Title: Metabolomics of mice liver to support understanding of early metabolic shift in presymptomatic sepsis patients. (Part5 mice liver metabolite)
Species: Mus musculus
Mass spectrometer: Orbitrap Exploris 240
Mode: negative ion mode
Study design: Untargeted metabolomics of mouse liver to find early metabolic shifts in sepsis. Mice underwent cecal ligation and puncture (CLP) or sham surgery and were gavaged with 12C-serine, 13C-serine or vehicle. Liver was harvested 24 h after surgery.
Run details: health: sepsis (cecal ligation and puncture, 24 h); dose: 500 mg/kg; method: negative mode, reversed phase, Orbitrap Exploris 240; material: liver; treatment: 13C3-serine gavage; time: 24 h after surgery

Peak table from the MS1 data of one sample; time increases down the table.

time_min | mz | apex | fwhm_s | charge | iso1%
1.79 | 163.941 | 1.6e5 | 27 | - | -
1.79 | 238.875 | 1.3e5 | 12 | - | -
1.79 | 101.941 | 1.2e5 | 27 | - | -
1.79 | 223.902 | 1.1e5 | 12 | - | -
1.79 | 148.879 | 1.0e5 | 27 | - | -
1.79 | 133.907 | 1.0e5 | 22 | - | -
1.79 | 293.885 | 1.0e5 | 12 | - | -
1.79 | 248.904 | 8.9e4 | 12 | - | -
1.79 | 228.846 | 8.3e4 | 12 | - | -
1.79 | 303.913 | 7.9e4 | 12 | - | -
1.79 | 252.916 | 7.6e4 | 12 | - | -
1.79 | 352.853 | 6.7e4 | 11 | - | -
1.79 | 169.907 | 6.3e4 | 12 | - | -
1.79 | 220.909 | 6.2e4 | 12 | - | -
1.79 | 240.872 | 5.1e4 | 12 | - | -
1.79 | 157.863 | 4.8e4 | 12 | - | -
1.79 | 122.894 | 4.6e4 | 19 | - | -
1.81 | 254.982 | 8.2e4 | 3 | - | -
1.82 | 240.937 | 1.6e5 | 3 | - | -
1.82 | 143.935 | 1.1e5 | 20 | - | -
1.82 | 299.919 | 4.5e4 | 6 | - | -
1.83 | 378.073 | 2.7e5 | 3 | - | -
1.83 | 288.078 | 2.7e5 | 3 | - | -
1.83 | 250.965 | 2.5e5 | 3 | - | -
1.83 | 400.055 | 2.5e5 | 3 | - | -
1.83 | 262.003 | 2.5e5 | 3 | - | -
1.83 | 328.982 | 2.3e5 | 3 | - | -
1.83 | 419.933 | 2.3e5 | 3 | 1 | 22
1.83 | 446.061 | 2.2e5 | 3 | - | -
1.83 | 270.010 | 2.2e5 | 3 | - | -
1.83 | 361.136 | 1.6e5 | 3 | - | -
1.83 | 251.973 | 1.6e5 | 3 | - | -
1.83 | 126.881 | 1.5e5 | 10 | - | -
1.83 | 582.866 | 1.2e5 | 3 | 1 | 31
1.83 | 164.836 | 1.1e5 | 11 | - | -
1.83 | 128.878 | 1.0e5 | 10 | - | -
1.83 | 318.953 | 8.8e4 | 3 | - | -
1.83 | 374.987 | 8.7e4 | 4 | - | -
1.83 | 252.962 | 8.2e4 | 3 | - | -
1.83 | 307.000 | 8.1e4 | 3 | - | -
1.83 | 242.934 | 8.1e4 | 3 | - | -
1.83 | 349.867 | 7.1e4 | 14 | - | -
1.83 | 373.927 | 7.1e4 | 3 | - | -
1.83 | 273.972 | 6.6e4 | 3 | - | -
1.83 | 258.999 | 6.5e4 | 3 | - | -
1.83 | 103.920 | 6.4e4 | 15 | - | -
1.83 | 653.940 | 6.3e4 | 3 | - | -
1.83 | 213.918 | 6.1e4 | 4 | - | -
1.83 | 276.913 | 6.1e4 | 3 | - | -
1.83 | 232.041 | 5.7e4 | 3 | - | -
1.83 | 378.929 | 5.7e4 | 3 | - | -
1.83 | 242.015 | 5.3e4 | 3 | - | -
1.83 | 284.992 | 5.2e4 | 3 | - | -
1.83 | 277.984 | 5.0e4 | 3 | - | -
1.83 | 278.910 | 4.5e4 | 3 | - | -
1.83 | 203.889 | 3.9e4 | 8 | - | -
1.84 | 348.859 | 1.7e5 | 47 | - | -
1.84 | 276.139 | 1.7e5 | 3 | - | -
1.84 | 274.859 | 6.9e4 | 47 | - | -
1.84 | 158.908 | 5.8e4 | 16 | - | -
1.84 | 98.907 | 4.7e4 | 15 | - | -
1.84 | 193.877 | 3.9e4 | 10 | - | -
1.86 | 665.215 | 6.1e4 | 2 | - | -
1.86 | 711.221 | 5.1e4 | 2 | - | -
1.86 | 162.893 | 4.6e4 | 28 | - | -
1.88 | 238.875 | 1.3e5 | 14 | - | -
1.88 | 293.885 | 1.1e5 | 6 | - | -
1.88 | 463.794 | 4.7e4 | 8 | - | -
1.89 | 344.866 | 6.9e4 | 21 | - | -
1.89 | 221.947 | 5.2e4 | 26 | - | -
1.89 | 461.795 | 4.5e4 | 8 | - | -
1.90 | 89.024 | 3.1e5 | 7 | - | -
1.90 | 348.026 | 6.9e4 | 3 | - | -
1.90 | 182.897 | 5.0e4 | 27 | - | -
1.91 | 272.173 | 1.9e5 | 3 | - | -
1.91 | 257.914 | 7.0e4 | 28 | - | -
1.91 | 230.843 | 5.5e4 | 14 | - | -
1.91 | 265.851 | 5.2e4 | 14 | - | -
1.92 | 102.949 | 2.9e5 | 5 | - | -
1.92 | 229.874 | 2.2e5 | 14 | - | -
1.92 | 136.910 | 1.2e5 | 24 | - | -
1.92 | 272.958 | 1.2e5 | 2 | - | -
1.92 | 239.903 | 1.2e5 | 28 | - | -
1.92 | 304.984 | 1.0e5 | 2 | - | -
1.92 | 258.978 | 9.0e4 | 3 | - | -
1.92 | 275.880 | 4.8e4 | 13 | - | -
1.92 | 246.965 | 4.8e4 | 14 | - | -
1.92 | 262.929 | 4.7e4 | 2 | - | -
1.92 | 463.923 | 4.0e4 | 3 | - | -
1.93 | 136.863 | 1.7e5 | 19 | - | -
1.93 | 170.871 | 1.4e5 | 24 | - | -
1.93 | 336.859 | 1.3e5 | 27 | 1 | 11
1.93 | 183.848 | 1.0e5 | 10 | - | -
1.93 | 134.988 | 9.7e4 | 29 | - | -
1.93 | 187.861 | 9.5e4 | 10 | - | -
1.93 | 172.868 | 9.5e4 | 20 | - | -
1.93 | 305.992 | 8.3e4 | 3 | - | -
1.93 | 231.871 | 8.1e4 | 14 | - | -
1.93 | 128.035 | 6.9e4 | 3 | - | -
1.93 | 189.858 | 6.2e4 | 6 | - | -
1.93 | 339.838 | 5.7e4 | 11 | - | -
1.93 | 185.845 | 5.7e4 | 10 | - | -
1.93 | 238.858 | 5.2e4 | 11 | - | -
1.93 | 326.830 | 5.0e4 | 14 | - | -
1.93 | 248.887 | 4.5e4 | 9 | - | -
1.93 | 138.907 | 4.1e4 | 16 | - | -
1.93 | 197.890 | 3.9e4 | 20 | - | -
1.94 | 219.845 | 2.2e5 | 14 | - | -
1.94 | 221.842 | 1.5e5 | 14 | - | -
1.94 | 256.955 | 9.4e4 | 30 | - | -
1.96 | 355.910 | 1.7e5 | 4 | 1 | 18
1.96 | 321.930 | 1.5e5 | 4 | - | -
1.96 | 395.953 | 1.0e5 | 3 | - | -
1.96 | 257.819 | 9.3e4 | 14 | - | -
1.96 | 315.941 | 8.8e4 | 4 | - | -
1.96 | 309.041 | 8.3e4 | 3 | - | -
1.96 | 342.939 | 5.5e4 | 3 | - | -
1.96 | 350.972 | 5.2e4 | 5 | - | -
1.96 | 405.982 | 5.2e4 | 3 | - | -
1.96 | 376.136 | 4.8e4 | 4 | - | -
1.96 | 325.970 | 4.5e4 | 5 | - | -
1.97 | 353.913 | 2.0e5 | 4 | - | -
1.97 | 340.943 | 1.6e5 | 4 | - | -
1.97 | 267.848 | 4.0e4 | 14 | - | -
1.98 | 255.822 | 1.0e5 | 14 | - | -
1.99 | 100.934 | 2.2e5 | 8 | - | -
1.99 | 116.928 | 2.1e5 | 18 | - | -
1.99 | 209.834 | 1.9e5 | 14 | - | -
1.99 | 129.867 | 1.4e5 | 7 | - | -
1.99 | 165.844 | 7.3e4 | 14 | - | -
1.99 | 283.856 | 7.3e4 | 14 | - | -
1.99 | 228.846 | 6.6e4 | 14 | - | -
1.99 | 211.918 | 4.1e4 | 14 | - | -
2.00 | 163.847 | 2.2e5 | 14 | - | -
2.00 | 161.850 | 2.2e5 | 14 | - | -
2.00 | 187.874 | 1.8e5 | 14 | - | -
2.00 | 189.870 | 1.2e5 | 14 | - | -
2.00 | 213.873 | 9.3e4 | 14 | - | -
2.00 | 123.878 | 8.5e4 | 14 | - | -
2.00 | 141.912 | 5.0e4 | 27 | - | -
2.00 | 157.863 | 4.6e4 | 6 | - | -
2.02 | 102.949 | 2.5e5 | 13 | - | -
2.03 | 338.859 | 4.9e4 | 14 | - | -
2.04 | 219.863 | 1.6e5 | 14 | - | -
2.04 | 265.890 | 8.2e4 | 6 | - | -
2.04 | 143.884 | 7.4e4 | 7 | - | -
2.04 | 145.881 | 5.9e4 | 7 | - | -
2.04 | 252.916 | 5.5e4 | 7 | - | -
2.04 | 242.887 | 4.7e4 | 5 | - | -
2.05 | 187.072 | 1.4e5 | 4 | - | -
2.07 | 201.957 | 3.0e5 | 2 | - | -
2.07 | 99.926 | 1.2e5 | 4 | - | -
2.07 | 249.055 | 5.0e4 | 3 | - | -
2.08 | 215.886 | 2.1e5 | 7 | - | -
2.08 | 196.957 | 4.4e4 | 5 | - | -
2.09 | 178.920 | 3.3e5 | 4 | - | -
2.09 | 232.976 | 2.8e5 | 3 | - | -
2.09 | 227.937 | 2.4e5 | 4 | - | -
2.09 | 187.978 | 2.1e5 | 4 | - | -
2.09 | 188.949 | 1.9e5 | 4 | - | -
2.09 | 268.978 | 1.7e5 | 4 | - | -
2.09 | 229.952 | 1.7e5 | 4 | 1 | 15
2.09 | 229.972 | 1.4e5 | 4 | - | -
2.09 | 144.959 | 1.4e5 | 4 | - | -
2.09 | 313.005 | 1.3e5 | 2 | - | -
2.09 | 332.900 | 1.3e5 | 4 | - | -
2.09 | 233.947 | 1.3e5 | 8 | - | -
2.09 | 203.014 | 1.0e5 | 4 | - | -
2.09 | 183.947 | 1.0e5 | 4 | - | -
2.09 | 180.917 | 9.3e4 | 4 | - | -
2.09 | 185.963 | 9.0e4 | 4 | - | -
2.09 | 464.943 | 7.8e4 | 4 | - | -
2.09 | 234.976 | 7.7e4 | 4 | - | -
2.09 | 392.886 | 7.4e4 | 4 | 1 | 21
2.09 | 188.921 | 6.9e4 | 3 | - | -
2.09 | 376.926 | 6.8e4 | 3 | - | -
2.09 | 115.021 | 6.6e4 | 4 | - | -
2.09 | 267.944 | 6.1e4 | 4 | - | -
2.09 | 214.897 | 6.1e4 | 3 | - | -
2.09 | 87.009 | 5.7e4 | 5 | - | -
2.09 | 375.919 | 5.6e4 | 4 | - | -
2.09 | 410.887 | 5.5e4 | 4 | - | -
2.09 | 189.957 | 5.4e4 | 7 | - | -
2.09 | 535.830 | 4.7e4 | 4 | 1 | 46
2.09 | 201.038 | 4.5e4 | 4 | - | -
2.09 | 71.014 | 4.5e4 | 4 | - | -
2.09 | 242.979 | 4.2e4 | 4 | - | -
2.09 | 143.952 | 4.1e4 | 7 | - | -
2.10 | 346.880 | 1.9e5 | 4 | 1 | 16
2.10 | 420.916 | 1.3e5 | 4 | 1 | 34
2.10 | 377.898 | 9.7e4 | 4 | 1 | 19
2.12 | 334.880 | 7.7e4 | 7 | 1 | 20
2.12 | 260.909 | 6.8e4 | 6 | - | -
2.12 | 179.928 | 6.7e4 | 8 | - | -
2.12 | 367.869 | 4.3e4 | 5 | - | -
2.13 | 213.889 | 3.1e5 | 7 | - | -
2.13 | 223.918 | 1.7e5 | 7 | - | -
2.13 | 262.909 | 9.7e4 | 7 | 1 | 10
2.13 | 169.899 | 8.4e4 | 7 | - | -
2.13 | 259.910 | 5.4e4 | 8 | - | -
2.13 | 256.911 | 5.3e4 | 7 | - | -
2.13 | 262.087 | 4.9e4 | 3 | - | -
2.13 | 225.915 | 4.5e4 | 7 | - | -
2.14 | 422.896 | 5.5e4 | 4 | - | -
2.14 | 412.867 | 3.9e4 | 6 | - | -
2.15 | 244.130 | 1.7e5 | 4 | 1 | 12
2.15 | 379.877 | 6.7e4 | 7 | 1 | 13
2.15 | 369.848 | 4.0e4 | 7 | - | -
2.20 | 341.984 | 9.2e4 | 4 | - | -
2.20 | 129.867 | 8.7e4 | 6 | - | -
2.20 | 352.013 | 7.4e4 | 4 | - | -
2.20 | 343.981 | 7.2e4 | 3 | - | -
2.20 | 362.042 | 5.5e4 | 4 | - | -
2.20 | 173.093 | 4.3e4 | 4 | - | -
2.24 | 144.923 | 1.1e5 | 15 | - | -
2.24 | 119.908 | 5.4e4 | 7 | - | -
2.24 | 145.941 | 4.3e4 | 17 | - | -
2.25 | 102.949 | 2.6e5 | 8 | - | -
2.25 | 102.934 | 6.7e4 | 8 | - | -
2.26 | 116.928 | 2.5e5 | 21 | - | -
2.26 | 123.902 | 1.5e5 | 12 | - | -
2.28 | 129.867 | 1.4e5 | 16 | - | -
2.33 | 148.044 | 2.1e5 | 4 | - | -
2.33 | 282.937 | 1.4e5 | 4 | - | -
2.33 | 272.909 | 1.3e5 | 4 | - | -
2.33 | 360.953 | 1.1e5 | 4 | - | -
2.33 | 134.988 | 9.9e4 | 142 | - | -
2.33 | 248.976 | 9.5e4 | 4 | - | -
2.33 | 451.905 | 8.4e4 | 4 | - | -
2.33 | 614.838 | 8.3e4 | 4 | - | -
2.33 | 274.906 | 7.2e4 | 4 | - | -
2.33 | 187.861 | 5.5e4 | 6 | - | -
2.33 | 308.885 | 5.5e4 | 3 | - | -
2.33 | 410.901 | 5.1e4 | 4 | - | -
2.33 | 168.836 | 5.0e4 | 7 | - | -
2.33 | 283.945 | 4.7e4 | 4 | - | -
2.33 | 350.925 | 4.7e4 | 3 | - | -
2.33 | 284.934 | 4.6e4 | 3 | - | -
2.33 | 172.830 | 4.5e4 | 8 | - | -
2.33 | 301.982 | 4.5e4 | 4 | - | -
2.33 | 310.882 | 4.0e4 | 3 | - | -
2.33 | 338.971 | 4.0e4 | 4 | - | -
2.34 | 293.975 | 1.0e5 | 4 | - | -
2.34 | 406.959 | 5.6e4 | 3 | - | -
2.35 | 155.874 | 3.0e5 | 6 | - | -
2.35 | 157.872 | 1.9e5 | 7 | - | -
2.39 | 85.947 | 7.5e4 | 7 | - | -
2.39 | 285.874 | 6.4e4 | 4 | - | -
2.40 | 116.929 | 2.6e5 | 7 | - | -
2.40 | 305.932 | 6.9e4 | 4 | - | -
2.40 | 295.903 | 6.8e4 | 4 | - | -
2.40 | 235.076 | 5.0e4 | 4 | - | -
2.40 | 115.004 | 4.8e4 | 4 | - | -
2.42 | 102.949 | 2.7e5 | 15 | - | -
2.46 | 187.861 | 6.0e4 | 6 | - | -
2.47 | 126.881 | 1.2e5 | 6 | - | -
2.47 | 258.182 | 9.4e4 | 5 | 1 | 13
2.47 | 164.836 | 7.9e4 | 6 | - | -
2.47 | 231.871 | 7.5e4 | 121 | - | -
2.47 | 128.878 | 6.3e4 | 6 | - | -
2.47 | 183.848 | 5.4e4 | 6 | - | -
2.47 | 344.866 | 5.0e4 | 22 | - | -
2.47 | 309.087 | 4.8e4 | 4 | - | -
2.47 | 185.845 | 4.2e4 | 6 | - | -
2.48 | 219.845 | 2.3e5 | 53 | - | -
2.48 | 229.874 | 2.2e5 | 120 | - | -
2.48 | 162.839 | 1.9e5 | 6 | - | -
2.48 | 221.842 | 1.4e5 | 67 | - | -
2.48 | 257.819 | 8.4e4 | 31 | - | -
2.48 | 256.955 | 7.2e4 | 34 | - | -
2.48 | 265.851 | 5.4e4 | 44 | - | -
2.48 | 275.880 | 4.9e4 | 41 | - | -
2.49 | 255.822 | 8.9e4 | 42 | - | -
2.51 | 163.847 | 3.2e5 | 9 | - | -
2.51 | 161.850 | 3.0e5 | 9 | - | -
2.51 | 209.834 | 2.7e5 | 8 | - | -
2.51 | 173.926 | 1.9e5 | 7 | - | -
2.51 | 129.867 | 1.8e5 | 7 | - | -
2.51 | 144.923 | 1.7e5 | 7 | - | -
2.51 | 197.808 | 1.6e5 | 32 | - | -
2.51 | 119.908 | 1.5e5 | 3 | - | -
2.51 | 85.947 | 1.3e5 | 3 | - | -
2.51 | 195.811 | 1.2e5 | 6 | - | -
2.51 | 228.846 | 1.0e5 | 15 | - | -
2.51 | 165.844 | 9.3e4 | 18 | - | -
2.51 | 101.934 | 7.1e4 | 4 | - | -
2.51 | 230.843 | 6.7e4 | 8 | - | -
2.51 | 285.853 | 6.6e4 | 7 | - | -
2.51 | 171.947 | 6.3e4 | 3 | - | -
2.51 | 199.805 | 5.9e4 | 35 | - | -
2.51 | 99.926 | 5.9e4 | 3 | - | -
2.51 | 163.897 | 5.6e4 | 5 | - | -
2.51 | 115.921 | 5.4e4 | 4 | - | -
2.51 | 179.842 | 4.3e4 | 38 | - | -
2.51 | 203.844 | 4.3e4 | 9 | - | -
2.51 | 177.845 | 3.9e4 | 24 | - | -
2.52 | 189.871 | 1.5e5 | 27 | - | -
2.54 | 123.902 | 1.6e5 | 9 | - | -
2.54 | 169.907 | 8.3e4 | 120 | - | -
2.57 | 102.949 | 2.4e5 | 4 | - | -
2.57 | 238.875 | 1.4e5 | 26 | - | -
2.58 | 116.928 | 2.4e5 | 3 | - | -
2.62 | 134.865 | 3.3e5 | 7 | - | -
2.62 | 228.968 | 2.9e5 | 5 | 1 | 8
2.62 | 218.939 | 2.5e5 | 4 | 1 | 6
2.62 | 298.906 | 2.4e5 | 5 | 1 | 8
2.62 | 155.874 | 2.3e5 | 7 | - | -
2.62 | 345.966 | 2.3e5 | 4 | 1 | 16
2.62 | 309.989 | 1.7e5 | 4 | - | -
2.62 | 217.931 | 1.5e5 | 4 | - | -
2.62 | 227.960 | 1.3e5 | 5 | - | -
2.62 | 136.863 | 1.2e5 | 7 | - | -
2.62 | 262.015 | 1.1e5 | 5 | - | -
2.62 | 292.871 | 1.1e5 | 5 | 1 | 11
2.62 | 244.963 | 9.7e4 | 5 | - | -
2.62 | 208.910 | 8.9e4 | 5 | - | -
2.62 | 290.010 | 8.9e4 | 4 | - | -
2.62 | 312.911 | 7.9e4 | 4 | - | -
2.62 | 275.907 | 7.8e4 | 5 | - | -
2.62 | 381.943 | 7.7e4 | 3 | - | -
2.62 | 250.905 | 7.5e4 | 4 | - | -
2.62 | 373.890 | 7.3e4 | 5 | 1 | 22
2.62 | 244.004 | 7.0e4 | 4 | - | -
2.62 | 260.934 | 6.4e4 | 5 | - | -
2.62 | 348.888 | 6.3e4 | 4 | - | -
2.62 | 322.940 | 6.2e4 | 4 | - | -
2.62 | 253.908 | 6.2e4 | 4 | - | -
2.62 | 385.891 | 5.6e4 | 4 | - | -
2.62 | 210.907 | 5.5e4 | 5 | - | -
2.62 | 383.939 | 5.4e4 | 3 | - | -
2.62 | 330.916 | 5.2e4 | 4 | - | -
2.62 | 311.883 | 4.6e4 | 5 | - | -
2.62 | 548.824 | 4.2e4 | 4 | - | -
2.62 | 225.934 | 4.2e4 | 4 | - | -
2.62 | 219.928 | 4.2e4 | 4 | - | -
2.63 | 256.894 | 9.6e4 | 5 | - | -
2.63 | 234.934 | 8.5e4 | 5 | - | -
2.63 | 256.963 | 4.6e4 | 5 | - | -
2.64 | 210.958 | 6.7e4 | 5 | - | -
2.69 | 133.907 | 1.3e5 | 133 | - | -
2.69 | 148.879 | 1.1e5 | 117 | - | -
2.69 | 265.890 | 1.0e5 | 13 | - | -
2.69 | 141.912 | 6.8e4 | 135 | - | -
2.69 | 145.881 | 6.5e4 | 92 | - | -
2.69 | 103.920 | 5.7e4 | 89 | - | -
2.69 | 195.907 | 4.0e4 | 102 | - | -
2.69 | 216.870 | 3.9e4 | 19 | - | -
2.71 | 116.928 | 2.5e5 | 7 | - | -
2.71 | 187.874 | 2.3e5 | 84 | - | -
2.71 | 123.902 | 1.7e5 | 13 | - | -
2.71 | 210.879 | 8.3e4 | 11 | - | -
2.71 | 119.907 | 6.5e4 | 5 | - | -
2.72 | 258.182 | 2.8e5 | 5 | 1 | 16
2.75 | 145.941 | 4.5e4 | 43 | - | -
2.77 | 102.934 | 8.0e4 | 5 | - | -
2.77 | 267.146 | 6.1e4 | 5 | - | -
2.78 | 283.856 | 7.7e4 | 14 | - | -
2.78 | 171.879 | 5.8e4 | 13 | - | -
2.80 | 102.949 | 2.8e5 | 10 | - | -
2.82 | 159.869 | 4.1e4 | 9 | - | -
2.84 | 307.984 | 3.2e5 | 4 | 1 | 13
2.84 | 310.932 | 6.5e4 | 4 | - | -
2.84 | 285.931 | 5.3e4 | 4 | - | -
2.85 | 291.920 | 7.2e4 | 4 | - | -
2.85 | 365.942 | 5.4e4 | 4 | - | -
2.89 | 102.934 | 7.5e4 | 3 | - | -
2.94 | 116.929 | 2.9e5 | 13 | - | -
2.94 | 102.934 | 7.3e4 | 7 | - | -
2.94 | 159.860 | 3.9e4 | 67 | - | -
2.95 | 263.071 | 6.8e4 | 5 | - | -
2.97 | 102.949 | 2.7e5 | 7 | - | -
3.00 | 102.949 | 2.9e5 | 3 | - | -
3.03 | 162.934 | 3.9e4 | 10 | - | -
3.04 | 116.928 | 2.8e5 | 11 | - | -
3.04 | 179.936 | 1.6e5 | 132 | - | -
3.04 | 275.919 | 1.1e5 | 79 | - | -
3.04 | 146.931 | 4.5e4 | 52 | - | -
3.04 | 117.936 | 4.3e4 | 98 | - | -
3.05 | 122.894 | 5.6e4 | 34 | - | -
3.07 | 153.913 | 1.8e5 | 121 | - | -
3.07 | 322.002 | 5.8e4 | 5 | - | -
3.07 | 313.971 | 4.3e4 | 5 | - | -
3.08 | 311.974 | 6.7e4 | 5 | - | -
3.08 | 332.031 | 6.6e4 | 5 | - | -
3.09 | 213.873 | 1.2e5 | 108 | - | -
3.10 | 173.926 | 1.8e5 | 14 | - | -
3.10 | 85.947 | 1.4e5 | 7 | - | -
3.10 | 119.908 | 1.3e5 | 4 | - | -
3.10 | 101.934 | 8.4e4 | 4 | - | -
3.10 | 226.900 | 7.9e4 | 93 | - | -
3.10 | 115.921 | 5.5e4 | 6 | - | -
3.10 | 99.926 | 5.2e4 | 5 | - | -
3.10 | 163.897 | 5.0e4 | 7 | - | -
3.10 | 134.895 | 4.6e4 | 6 | - | -
3.10 | 121.904 | 4.0e4 | 4 | - | -
3.12 | 352.854 | 8.7e4 | 83 | - | -
3.13 | 102.949 | 2.4e5 | 12 | - | -
3.13 | 216.870 | 4.4e4 | 45 | - | -
3.15 | 317.937 | 9.8e4 | 5 | - | -
3.15 | 319.934 | 6.2e4 | 4 | - | -
